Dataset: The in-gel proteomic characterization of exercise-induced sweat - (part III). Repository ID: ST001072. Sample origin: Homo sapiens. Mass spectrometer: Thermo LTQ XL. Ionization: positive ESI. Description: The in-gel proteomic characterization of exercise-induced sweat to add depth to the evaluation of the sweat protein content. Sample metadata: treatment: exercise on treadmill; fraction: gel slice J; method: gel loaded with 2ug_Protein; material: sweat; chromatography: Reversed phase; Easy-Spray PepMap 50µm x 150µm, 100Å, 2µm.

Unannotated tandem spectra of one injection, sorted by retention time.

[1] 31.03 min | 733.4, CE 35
S [> 30 %] at m/z 244.2 262.1 377.3 490.2 715.6 716.5.
M [5–30 %] at m/z 226.1 245.1 342.0 357.3 359.2 360.3 376.7 462.3 472.3 698.3 714.5 723.9.

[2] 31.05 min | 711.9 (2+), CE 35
S [> 30 %] at m/z 741.6 854.7.
M [5–30 %] at m/z 328.2 470.4 541.4 548.6 551.3 569.4 606.1 654.5 664.4 682.3 703.5 742.7 855.8 953.7 1024.8.
W [≤ 5 %] at m/z 452.3.

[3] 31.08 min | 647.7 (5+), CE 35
S [> 30 %] at m/z 475.2 599.7 706.8 712.0 712.7 748.4 749.4.
M [5–30 %] at m/z 371.4 477.3 513.1 548.4 588.4 605.9 702.3 703.3 741.6 743.8 861.5.

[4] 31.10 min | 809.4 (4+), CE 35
S [> 30 %] at m/z 712.3 741.6 748.6 749.4 941.9.
M [5–30 %] at m/z 371.4 695.7 706.8 735.0 739.3 742.6 786.3 861.5 935.8 961.6 976.6 985.4 998.8.

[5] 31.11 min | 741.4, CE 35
S [> 30 %] at m/z 723.5 724.5.
M [5–30 %] at m/z 386.2 453.4 471.4 514.4 567.4 584.5 664.5 681.4 706.6 707.5.
W [≤ 5 %] at m/z 339.3 435.4 497.4 531.5 550.4 585.5.

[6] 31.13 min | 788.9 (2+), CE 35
S [> 30 %] at m/z 1087.7 1188.8.
M [5–30 %] at m/z 408.2 454.2 472.3 490.3 521.3 594.9 620.5 679.1 691.5 771.3 891.7 1038.6 1151.9 1169.7.
W [≤ 5 %] at m/z 371.2 770.6.

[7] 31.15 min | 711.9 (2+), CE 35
S [> 30 %] at m/z 606.1 741.5 854.6.
M [5–30 %] at m/z 328.2 470.3 531.4 548.5 551.2 569.3 654.6 663.6 682.4 694.2 703.1 742.6 855.8 953.8 1024.8.

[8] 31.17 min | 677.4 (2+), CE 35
S [> 30 %] at m/z 564.0 575.5 579.3 619.0 921.6 1034.7.
M [5–30 %] at m/z 461.6 480.3 503.9 517.9 554.8 610.0 628.0 659.6 668.5 775.5 874.6 989.6.

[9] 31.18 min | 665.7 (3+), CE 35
S [> 30 %] at m/z 712.3 792.3.
M [5–30 %] at m/z 395.1 528.5 783.4 791.5 877.4.
W [≤ 5 %] at m/z 367.3 412.3 464.2 555.4 585.3 606.1 654.2 741.6 784.1 793.2 876.6.

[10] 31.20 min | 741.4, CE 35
S [> 30 %] at m/z 723.7 724.6.
M [5–30 %] at m/z 453.4 471.4 514.3 531.4 567.4 584.5 585.5 664.5 681.5 706.7 707.6.
W [≤ 5 %] at m/z 386.3 435.3 497.4 550.4 690.5.

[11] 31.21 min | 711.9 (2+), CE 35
S [> 30 %] at m/z 606.1 741.6 854.7.
M [5–30 %] at m/z 328.2 452.1 470.3 548.5 551.2 569.3 654.5 663.5 664.4 682.4 694.4 703.2 742.6 953.7 1024.7.

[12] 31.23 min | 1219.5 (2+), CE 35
S [> 30 %] at m/z 731.4 846.5 1087.3 1198.3 1202.5 1592.9 1708.0.
M [5–30 %] at m/z 1037.7 1078.6 1096.2 1131.5 1153.1 1189.5 1201.6 1307.8 1435.8 1690.9 1991.1.
